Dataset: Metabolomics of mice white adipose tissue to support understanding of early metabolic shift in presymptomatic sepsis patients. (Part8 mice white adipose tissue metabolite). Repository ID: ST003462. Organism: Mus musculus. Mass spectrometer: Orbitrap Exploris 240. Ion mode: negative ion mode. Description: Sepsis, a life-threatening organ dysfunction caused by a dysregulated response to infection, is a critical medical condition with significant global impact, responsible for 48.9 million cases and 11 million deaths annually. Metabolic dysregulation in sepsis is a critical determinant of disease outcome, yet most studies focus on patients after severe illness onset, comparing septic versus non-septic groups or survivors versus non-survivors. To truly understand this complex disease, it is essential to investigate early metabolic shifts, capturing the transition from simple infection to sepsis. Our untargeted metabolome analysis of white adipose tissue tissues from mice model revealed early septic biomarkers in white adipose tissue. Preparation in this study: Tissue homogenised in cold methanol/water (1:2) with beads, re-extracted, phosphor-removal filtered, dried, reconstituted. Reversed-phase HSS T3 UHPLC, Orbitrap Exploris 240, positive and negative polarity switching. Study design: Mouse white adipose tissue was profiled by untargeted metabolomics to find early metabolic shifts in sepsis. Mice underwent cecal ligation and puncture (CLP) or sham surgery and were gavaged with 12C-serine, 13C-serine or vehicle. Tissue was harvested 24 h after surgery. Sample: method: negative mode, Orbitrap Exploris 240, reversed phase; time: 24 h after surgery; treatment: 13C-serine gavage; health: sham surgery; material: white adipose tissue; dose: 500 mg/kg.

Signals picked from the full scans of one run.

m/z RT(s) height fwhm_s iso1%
130.984 841 3.8e4 5 -
557.813 841 3.4e4 9 -
146.884 841 3.4e4 21 -
766.693 841 3.3e4 9 -
450.843 842 3.5e4 13 -
101.981 842 3.3e4 3 -
238.858 842 3.2e4 20 -
181.907 842 3.1e4 11 -
539.825 843 3.8e4 16 -
343.893 843 3.7e4 26 -
367.877 843 3.7e4 8 -
244.884 843 3.5e4 10 -
289.895 843 5.0e4 133 -
260.981 843 3.4e4 4 -
408.843 843 3.1e4 5 -
128.871 844 3.3e4 10 -
117.000 844 3.1e4 6 -
290.890 844 3.1e4 15 -
321.872 845 3.2e4 6 -
262.858 845 3.6e4 6 -
102.934 846 8.2e4 20 -
342.854 846 5.0e4 6 -
176.949 846 4.8e4 64 -
259.872 846 4.8e4 7 -
124.891 846 4.6e4 7 -
162.934 846 4.3e4 6 -
248.922 846 4.0e4 16 -
191.946 846 3.9e4 11 -
330.899 846 3.3e4 36 -
199.851 846 3.3e4 6 -
193.997 847 3.7e4 20 -
172.894 847 3.2e4 17 -
404.954 847 3.2e4 8 -
790.696 848 3.8e4 7 -
187.097 848 3.5e4 14 -
538.826 848 3.2e4 7 -
606.787 849 4.1e4 15 -
598.780 849 3.3e4 9 -
159.887 849 4.6e4 137 -
426.104 849 3.1e4 11 -
155.897 850 4.3e4 75 -
118.993 850 3.3e4 6 -
189.889 850 3.1e4 14 -
358.841 851 5.6e4 107 -
216.870 851 3.8e4 24 -
450.842 851 3.3e4 8 -
114.949 851 3.2e4 3 -
380.922 851 5.1e4 81 -
608.735 851 3.9e4 7 -
538.801 851 3.7e4 11 -
186.934 851 3.5e4 17 -
218.868 851 3.2e4 20 -
594.838 852 3.7e4 5 -
407.879 853 3.2e4 11 -
616.769 853 3.1e4 7 -
305.870 853 4.8e4 34 -
319.890 853 3.7e4 12 -
778.710 853 3.5e4 4 -
611.718 853 3.3e4 6 -
462.878 854 6.5e4 18 -
304.914 854 5.0e4 10 -
669.749 854 3.3e4 10 -
181.908 854 4.2e4 16 -
136.906 854 3.9e4 67 -
246.908 854 3.8e4 5 -
256.921 854 3.5e4 7 -
244.884 854 3.4e4 4 -
130.984 854 3.3e4 9 -
219.951 855 1.0e5 11 -
204.017 855 4.2e4 13 -
507.876 855 4.2e4 28 -
397.138 855 3.7e4 8 -
200.859 856 1.4e5 3 -
312.836 856 8.5e4 3 -
165.894 856 4.8e4 4 -
142.929 856 4.7e4 26 -
222.841 856 4.0e4 6 -
285.853 856 3.9e4 19 -
369.877 856 3.4e4 5 -
86.947 856 3.2e4 15 -
241.914 857 8.4e4 7 -
212.921 857 6.5e4 43 -
271.874 857 4.3e4 19 -
259.872 857 4.0e4 16 -
101.981 857 3.8e4 14 -
146.884 857 3.5e4 11 -
120.908 857 3.4e4 4 -
793.690 857 4.1e4 37 -
251.938 857 4.0e4 9 -
598.854 857 3.2e4 22 -
290.890 857 3.1e4 9 -
398.887 857 3.1e4 15 -
355.850 858 4.0e4 5 -
178.904 858 4.0e4 15 -
118.993 858 3.7e4 6 -
141.936 858 3.5e4 7 -
176.875 858 3.4e4 10 -
437.814 858 3.4e4 5 -
766.695 858 3.5e4 5 -
187.097 858 3.5e4 5 -
261.881 860 3.5e4 3 -
522.776 860 3.2e4 19 -
365.884 860 4.7e4 68 -
235.827 860 3.9e4 14 -
327.906 860 3.5e4 20 -
617.768 860 3.2e4 8 -
260.902 861 4.2e4 43 -
219.951 862 9.4e4 3 -
193.839 862 3.7e4 12 -
306.908 862 3.5e4 8 -
155.897 862 3.5e4 7 -
624.707 862 3.4e4 12 -
463.891 862 3.4e4 7 -
328.891 862 3.3e4 44 -
641.777 862 3.3e4 5 -
404.161 862 3.1e4 10 -
251.938 862 3.7e4 3 -
591.762 862 3.7e4 6 -
330.899 862 3.6e4 32 -
264.889 862 3.3e4 16 -
426.103 862 3.1e4 7 -
461.216 863 4.5e4 10 -
417.849 863 3.9e4 26 -
501.155 863 3.6e4 14 -
202.929 863 3.4e4 4 -
348.839 863 3.4e4 19 -
444.106 864 7.0e4 15 -
166.994 864 4.8e4 48 -
324.908 864 4.5e4 34 -
136.872 864 4.1e4 32 -
117.000 864 3.4e4 14 -
340.203 864 3.1e4 14 -
575.125 864 5.8e4 12 -
403.166 864 3.4e4 7 -
445.239 865 6.5e4 12 -
312.172 865 4.9e4 32 -
265.148 865 4.9e4 145 -
410.198 865 4.2e4 7 -
712.458 866 6.7e4 8 49
473.191 866 6.3e4 10 -
503.156 866 6.2e4 13 -
384.874 866 4.6e4 51 -
156.895 866 3.9e4 66 -
460.213 866 1.8e5 11 -
383.190 866 1.8e5 9 36
454.135 866 1.5e5 15 29
402.163 866 1.4e5 11 -
446.103 866 8.0e4 11 -
466.161 866 7.1e4 14 -
175.962 866 6.5e4 14 -
440.156 866 6.4e4 11 -
131.944 866 4.3e4 35 -
442.152 866 4.1e4 7 -
199.851 866 4.1e4 9 -
276.896 866 4.0e4 26 -
100.936 866 4.0e4 6 -
538.187 866 3.5e4 10 -
587.126 866 3.5e4 7 -
450.184 867 1.2e5 14 37
515.823 867 4.7e4 142 -
419.239 867 4.3e4 7 -
357.922 867 4.2e4 78 -
246.908 867 3.7e4 8 -
195.855 867 3.5e4 35 -
748.725 867 3.5e4 13 -
414.851 867 3.4e4 17 -
403.850 867 3.3e4 6 -
470.198 868 8.1e4 11 -
633.168 868 6.3e4 14 -
487.170 868 6.2e4 14 -
579.812 868 4.2e4 16 -
132.923 868 4.0e4 51 -
565.096 868 3.5e4 9 -
138.899 868 3.3e4 7 -
294.880 868 4.1e4 109 -
171.947 868 4.0e4 34 -
544.818 868 3.6e4 19 -
147.935 868 3.4e4 20 -
218.952 869 4.1e4 18 -
250.884 869 4.0e4 5 -
178.904 869 3.3e4 11 -
199.887 870 3.7e4 7 -
404.954 870 3.5e4 24 -
231.871 870 3.5e4 18 -
219.951 870 1.2e5 10 -
362.941 870 3.9e4 14 -
538.826 870 3.7e4 9 -
342.854 870 3.7e4 22 -
346.863 871 4.1e4 49 -
186.934 871 3.3e4 9 -
582.881 871 3.1e4 32 -
191.946 872 3.8e4 12 -
483.792 872 3.5e4 9 -
102.933 873 7.6e4 14 -
328.890 873 4.0e4 13 -
146.884 873 3.8e4 7 -
337.876 873 3.5e4 27 -
507.876 873 3.5e4 11 -
385.163 873 3.3e4 12 -
690.749 873 3.3e4 13 -
597.790 873 3.1e4 5 -
319.890 874 3.4e4 8 -
219.951 875 1.2e5 7 -
175.962 875 4.7e4 9 -
302.874 875 4.3e4 41 -
517.779 875 3.3e4 34 -
348.839 875 3.2e4 7 -
136.892 876 4.4e4 3 -
235.827 876 3.6e4 7 -
397.138 876 3.3e4 5 -
193.839 876 3.3e4 9 -
181.907 876 3.2e4 14 -
333.865 876 3.1e4 5 -
530.791 877 3.1e4 5 -
462.878 878 6.2e4 12 -
518.831 878 5.0e4 32 -
372.901 878 4.4e4 42 -
617.768 878 3.8e4 11 -
594.838 878 3.4e4 22 -
522.777 878 3.2e4 5 -
306.924 878 3.1e4 13 -
292.883 878 3.4e4 14 -
417.849 879 4.2e4 3 -
557.871 879 3.4e4 5 -
209.918 879 3.1e4 5 -
224.909 880 3.6e4 13 -
452.923 880 3.3e4 11 -
327.906 880 3.1e4 6 -
162.933 880 3.1e4 11 -
131.944 880 4.1e4 3 -
793.690 880 3.8e4 9 -
191.946 880 3.6e4 14 -
679.705 880 3.3e4 11 -
168.836 880 3.2e4 14 -
325.906 881 3.5e4 3 -
437.814 881 3.4e4 11 -
669.749 881 3.3e4 14 -
102.934 881 8.5e4 20 -
89.941 882 4.2e4 24 -
407.879 882 3.1e4 9 -
134.875 883 3.6e4 11 -
321.872 884 3.6e4 9 -
157.881 884 3.3e4 5 -
101.981 884 3.2e4 16 -
175.962 885 6.1e4 9 -
238.858 885 3.5e4 14 -
141.936 885 3.6e4 4 -
201.867 887 7.0e4 14 -
259.872 887 7.0e4 5 -
235.827 887 4.6e4 9 -
417.849 887 4.1e4 10 -
225.799 887 3.1e4 4 -
539.826 887 3.6e4 9 -
790.695 887 3.4e4 10 -
384.874 888 4.4e4 12 -
679.705 888 3.4e4 6 -
450.842 888 3.3e4 20 -
208.977 888 3.2e4 13 -
617.768 888 3.1e4 9 -
219.951 889 1.0e5 10 -
278.890 889 4.4e4 24 -
418.846 889 3.6e4 7 -
493.819 889 3.6e4 6 -
462.878 889 6.8e4 4 -
209.919 889 4.0e4 3 -
147.942 889 3.9e4 11 -
320.834 889 3.2e4 21 -
218.952 890 3.7e4 10 -
193.839 891 3.4e4 9 -
477.778 891 3.3e4 3 -
292.883 891 4.0e4 7 -
219.951 892 8.7e4 3 -
678.796 892 3.2e4 6 -
544.818 893 3.8e4 3 -
208.977 893 3.5e4 6 -
276.896 893 3.1e4 6 -
518.831 893 4.8e4 12 -
136.892 895 4.0e4 7 -
